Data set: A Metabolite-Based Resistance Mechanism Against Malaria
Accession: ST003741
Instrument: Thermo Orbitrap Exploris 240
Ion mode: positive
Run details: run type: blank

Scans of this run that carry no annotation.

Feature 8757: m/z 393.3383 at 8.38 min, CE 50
strong (>30%): 322.2529
medium (5-30%): 250.1589 251.1660 70.0535 236.1474 358.0107 365.4193 283.7083

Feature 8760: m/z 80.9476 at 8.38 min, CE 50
strong (>30%): 80.9480 49.7932

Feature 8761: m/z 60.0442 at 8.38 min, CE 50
strong (>30%): 60.0443 43.0178
weak (<5%): 42.0337

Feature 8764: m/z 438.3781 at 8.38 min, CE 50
strong (>30%): 89.0600 131.1121 53.9914 82.8902

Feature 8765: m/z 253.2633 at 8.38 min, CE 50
strong (>30%): 253.2645
medium (5-30%): 78.5091 212.9104 77.3178 52.9075 54.1657 68.7791 120.2676

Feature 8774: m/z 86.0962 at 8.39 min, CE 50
strong (>30%): 86.0964 73.8945

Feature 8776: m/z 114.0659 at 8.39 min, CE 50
strong (>30%): 114.0657 44.0494 72.0808
medium (5-30%): 86.0600 86.0715

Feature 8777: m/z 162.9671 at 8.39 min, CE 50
strong (>30%): 109.3557 62.9427 64.8731 85.2208 44.8849

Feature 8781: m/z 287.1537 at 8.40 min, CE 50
strong (>30%): 180.0809 177.0673
medium (5-30%): 146.0129 277.2567 93.8686

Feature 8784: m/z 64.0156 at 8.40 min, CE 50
strong (>30%): 53.1686 57.1786

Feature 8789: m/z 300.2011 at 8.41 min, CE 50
strong (>30%): 70.6919 81.0424 53.9323 133.2754 211.7397 84.2658 62.9609

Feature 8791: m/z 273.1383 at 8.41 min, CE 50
strong (>30%): 180.0812 167.0726 273.1361

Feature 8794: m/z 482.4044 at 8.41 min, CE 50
strong (>30%): 322.8134 62.2214 55.2540 59.9653 56.9320 76.5759 55.2579

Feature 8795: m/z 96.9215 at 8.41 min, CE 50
strong (>30%): 45.0371 49.0431 53.6926

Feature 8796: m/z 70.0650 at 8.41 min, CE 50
strong (>30%): 70.0652
medium (5-30%): 56.2634

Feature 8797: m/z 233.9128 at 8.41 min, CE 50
strong (>30%): 71.8781 131.5862 76.8959 120.3313 150.3003 54.6769

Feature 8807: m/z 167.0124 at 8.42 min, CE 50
strong (>30%): 84.9595 46.5583 74.8656 44.9528 147.5822 68.1657 150.2561 66.7080 61.1688

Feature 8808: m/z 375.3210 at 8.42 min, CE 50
strong (>30%): 66.6160 85.7579

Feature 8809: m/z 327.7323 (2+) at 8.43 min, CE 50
strong (>30%): 80.9479 411.3903 82.9449
medium (5-30%): 583.8024 343.5942 386.1282 94.0591 173.8833 655.8712 377.7543

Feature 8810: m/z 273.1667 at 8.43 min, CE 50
strong (>30%): 180.0811 167.0727 273.1690 181.0888 250.8894

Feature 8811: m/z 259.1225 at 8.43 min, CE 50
strong (>30%): 167.0728 185.1014 137.2635 94.9798 163.2522

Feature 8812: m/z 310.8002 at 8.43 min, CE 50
strong (>30%): 136.6498 53.2414 94.1803 50.4510

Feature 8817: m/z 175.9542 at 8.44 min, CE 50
strong (>30%): 134.9282 93.9018 61.0398

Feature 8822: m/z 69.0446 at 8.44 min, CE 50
strong (>30%): 69.0447
medium (5-30%): 46.3895 54.7404

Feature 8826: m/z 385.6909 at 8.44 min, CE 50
strong (>30%): 80.9479 57.1616 115.8528 51.4009

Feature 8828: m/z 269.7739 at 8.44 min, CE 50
strong (>30%): 80.9479 66.9370 200.1669 103.1203 54.0853

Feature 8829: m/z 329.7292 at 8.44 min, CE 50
strong (>30%): 80.9475 119.7355 184.9981 67.9515 169.3678 126.7056 54.8592

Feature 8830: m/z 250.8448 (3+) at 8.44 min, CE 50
strong (>30%): 274.7699 91.7960 82.3196 255.2843 275.8499 94.5457 93.8990

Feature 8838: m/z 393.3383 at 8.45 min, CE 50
strong (>30%): 322.2519
medium (5-30%): 251.1657 321.2712 324.7481 231.0533 131.0866

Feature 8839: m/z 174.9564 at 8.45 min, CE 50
strong (>30%): 48.2980 89.4128 41.2083 133.9298

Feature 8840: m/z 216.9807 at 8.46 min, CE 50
strong (>30%): 80.9477 61.9618 192.8246

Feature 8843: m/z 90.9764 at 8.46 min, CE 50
strong (>30%): 75.2582 89.3310 42.7982

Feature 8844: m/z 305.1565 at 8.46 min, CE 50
strong (>30%): 91.0541 305.1589 58.0652 92.0574 213.2414

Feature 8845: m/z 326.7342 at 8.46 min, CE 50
strong (>30%): 80.9479 68.7429 97.3294

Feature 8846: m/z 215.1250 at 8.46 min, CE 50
strong (>30%): 215.1245 72.8073 98.5356 79.8179

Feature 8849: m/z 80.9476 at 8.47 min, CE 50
strong (>30%): 80.9478
medium (5-30%): 47.3224 54.0339 61.7149 69.1649 45.4706

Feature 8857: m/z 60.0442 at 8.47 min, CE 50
strong (>30%): 60.0443 43.0178
weak (<5%): 42.0337

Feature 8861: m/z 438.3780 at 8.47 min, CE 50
strong (>30%): 301.2782 434.0629 54.3125 66.8871 78.1258 82.6615

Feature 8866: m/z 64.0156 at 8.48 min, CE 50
strong (>30%): 64.0160 61.2233 47.6702

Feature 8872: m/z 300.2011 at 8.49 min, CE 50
strong (>30%): 89.0605 192.1463 108.1096 282.0307

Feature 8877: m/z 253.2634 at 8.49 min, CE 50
strong (>30%): 253.2643
medium (5-30%): 182.4113 57.7698 70.8113

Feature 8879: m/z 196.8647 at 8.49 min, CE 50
strong (>30%): 178.4164 90.1745 58.7514 95.8426 86.8114

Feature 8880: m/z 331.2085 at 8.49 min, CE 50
strong (>30%): 331.2110 291.0510 76.9359 145.0272

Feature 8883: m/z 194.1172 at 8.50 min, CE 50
strong (>30%): 135.0439 194.1172
medium (5-30%): 58.0650 107.0491
weak (<5%): 117.1390

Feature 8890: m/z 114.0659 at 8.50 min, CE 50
strong (>30%): 44.0493 72.0806 114.0664
medium (5-30%): 101.9465 55.0540

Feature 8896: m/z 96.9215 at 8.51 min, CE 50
strong (>30%): 66.6785 73.7771

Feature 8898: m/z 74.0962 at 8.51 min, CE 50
strong (>30%): 74.0963
medium (5-30%): 46.0650

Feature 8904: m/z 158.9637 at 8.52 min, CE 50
strong (>30%): 72.0810 90.9768 98.0966 132.8885

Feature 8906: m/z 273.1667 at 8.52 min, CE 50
strong (>30%): 273.1683
medium (5-30%): 61.1591

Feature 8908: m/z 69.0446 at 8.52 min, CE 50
strong (>30%): 69.0446
medium (5-30%): 52.1688 61.8989 55.0475 41.3943

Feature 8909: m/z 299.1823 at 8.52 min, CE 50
strong (>30%): 299.1851 78.9114 96.4786 82.0801 216.5727 54.7920 238.6500 149.4745 79.3102 94.7125 96.8071 50.7841

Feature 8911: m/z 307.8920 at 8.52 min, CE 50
strong (>30%): 90.9765 58.1533 58.5404 52.9921

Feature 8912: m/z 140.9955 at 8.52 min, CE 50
strong (>30%): 117.9697 51.4876 68.0258 67.9507 56.5881

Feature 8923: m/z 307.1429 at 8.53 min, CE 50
strong (>30%): 90.9768 261.1373 126.6080 268.6212 54.1331 65.0578

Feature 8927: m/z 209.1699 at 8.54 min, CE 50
strong (>30%): 74.0783 61.0591
medium (5-30%): 69.5070 154.3887 125.0029 50.5982 91.7659 83.4070 62.5890 62.1692 55.7119

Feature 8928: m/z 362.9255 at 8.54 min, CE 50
strong (>30%): 90.9766
medium (5-30%): 201.9614 315.7072 59.0823 180.1972 59.0705 137.8751 100.0051 250.2203 155.8849 51.0384 70.9296 216.0203 148.0154

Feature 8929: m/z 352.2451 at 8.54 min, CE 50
strong (>30%): 80.9099 158.8682 208.9315 56.9272 72.0364

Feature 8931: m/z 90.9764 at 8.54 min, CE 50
strong (>30%): 48.2672 66.2176 71.0671 67.4605

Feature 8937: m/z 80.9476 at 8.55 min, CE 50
strong (>30%): 42.5803 43.2316

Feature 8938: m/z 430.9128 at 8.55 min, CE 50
strong (>30%): 90.9764
medium (5-30%): 126.2081 216.8190 70.1015

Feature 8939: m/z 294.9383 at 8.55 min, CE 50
strong (>30%): 110.7526 273.4739 138.3807 156.2712 79.6297

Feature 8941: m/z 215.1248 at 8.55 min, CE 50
strong (>30%): 215.1250 61.4715 83.8439 197.4455 61.6437 113.3874 117.6299 78.6302 94.1682 64.8743 83.2646 60.4589

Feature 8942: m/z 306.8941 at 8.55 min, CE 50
strong (>30%): 90.9766 261.1366 51.4540 69.3316 52.8174 54.2077
medium (5-30%): 224.4179 82.3191 71.5108 101.0392 56.7248 220.3408

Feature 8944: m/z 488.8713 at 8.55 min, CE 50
strong (>30%): 444.4341 257.8565 129.0103 245.1983 340.1106

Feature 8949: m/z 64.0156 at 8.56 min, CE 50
strong (>30%): 52.7592 58.8645

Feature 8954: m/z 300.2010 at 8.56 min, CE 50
strong (>30%): 105.1130 95.8738 165.7057 72.6956

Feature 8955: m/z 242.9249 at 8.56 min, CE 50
strong (>30%): 177.5325 229.1810 64.4188 86.2452 146.9709 78.6054 99.5695 77.5594 205.6259 58.3667 62.1503

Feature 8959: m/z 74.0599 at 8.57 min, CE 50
strong (>30%): 46.0651
medium (5-30%): 74.0603

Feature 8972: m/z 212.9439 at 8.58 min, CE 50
strong (>30%): 163.5379 61.3730 49.7181 75.7921 109.6328 105.9920 80.1183

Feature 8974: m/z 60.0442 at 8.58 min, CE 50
strong (>30%): 60.0443 43.0178
weak (<5%): 42.0338

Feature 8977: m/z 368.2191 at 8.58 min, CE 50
strong (>30%): 192.8018 149.0540 84.9007 160.9399

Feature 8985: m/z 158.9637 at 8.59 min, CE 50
strong (>30%): 72.0806 97.3455 82.4669 81.3521 46.9873 47.0986 46.6713 52.3603

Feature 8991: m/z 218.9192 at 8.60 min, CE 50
strong (>30%): 130.6004 116.2995 194.9376 104.6784 75.8168 75.6473 143.2924

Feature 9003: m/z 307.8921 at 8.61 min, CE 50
strong (>30%): 90.9767 270.8578 122.8168 168.5348 58.6898

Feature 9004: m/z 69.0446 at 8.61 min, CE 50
strong (>30%): 69.0446
medium (5-30%): 52.1536 46.6295 53.5616 44.5772

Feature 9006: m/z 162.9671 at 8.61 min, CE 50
strong (>30%): 54.7038 41.9621 62.8652 69.3697 50.1895 59.5815

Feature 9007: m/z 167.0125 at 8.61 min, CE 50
strong (>30%): 119.9828 70.5402 59.3971 62.6908

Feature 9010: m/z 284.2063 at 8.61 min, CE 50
strong (>30%): 89.1901 53.8582 143.4338 95.1223 231.9872 259.5773

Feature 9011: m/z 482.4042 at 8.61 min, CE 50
strong (>30%): 89.0604 67.9702 347.3142 438.0331 76.0133 133.0853 232.9958

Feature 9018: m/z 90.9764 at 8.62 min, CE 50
strong (>30%): 78.8934 51.0050 40.0484 47.9484

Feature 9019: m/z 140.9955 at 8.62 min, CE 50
strong (>30%): 117.9697 58.9328 94.5795 52.8404 86.8201 50.6411

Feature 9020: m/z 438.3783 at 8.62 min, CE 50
strong (>30%): 141.9127 357.1554 68.0009 107.0551

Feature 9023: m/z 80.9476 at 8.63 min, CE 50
strong (>30%): 75.7928 47.7555 47.3487 59.8857 63.8658

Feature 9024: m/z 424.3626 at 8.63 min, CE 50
strong (>30%): 212.7104 110.7171 145.7797 367.1246 203.7271 223.3960 121.6987 111.9870 99.6568 400.6938 162.6134

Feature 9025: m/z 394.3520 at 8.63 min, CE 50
strong (>30%): 323.2567 89.0599 94.8558 240.7301 330.3912 240.7620

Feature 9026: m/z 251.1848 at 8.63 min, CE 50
strong (>30%): 59.0492 51.9710 184.1712 246.9694 67.0658

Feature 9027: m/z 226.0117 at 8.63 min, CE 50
strong (>30%): 82.0624 78.6958 50.5786 94.6517

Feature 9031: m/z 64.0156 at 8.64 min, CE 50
strong (>30%): 45.7495

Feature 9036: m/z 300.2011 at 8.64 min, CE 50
strong (>30%): 55.6660 50.3908 119.8853 165.9907 65.4383

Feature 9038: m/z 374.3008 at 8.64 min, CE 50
strong (>30%): 65.4440 94.5122 105.0973

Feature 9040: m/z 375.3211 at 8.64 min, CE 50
strong (>30%): 362.7232 148.6857 73.9067 115.5973
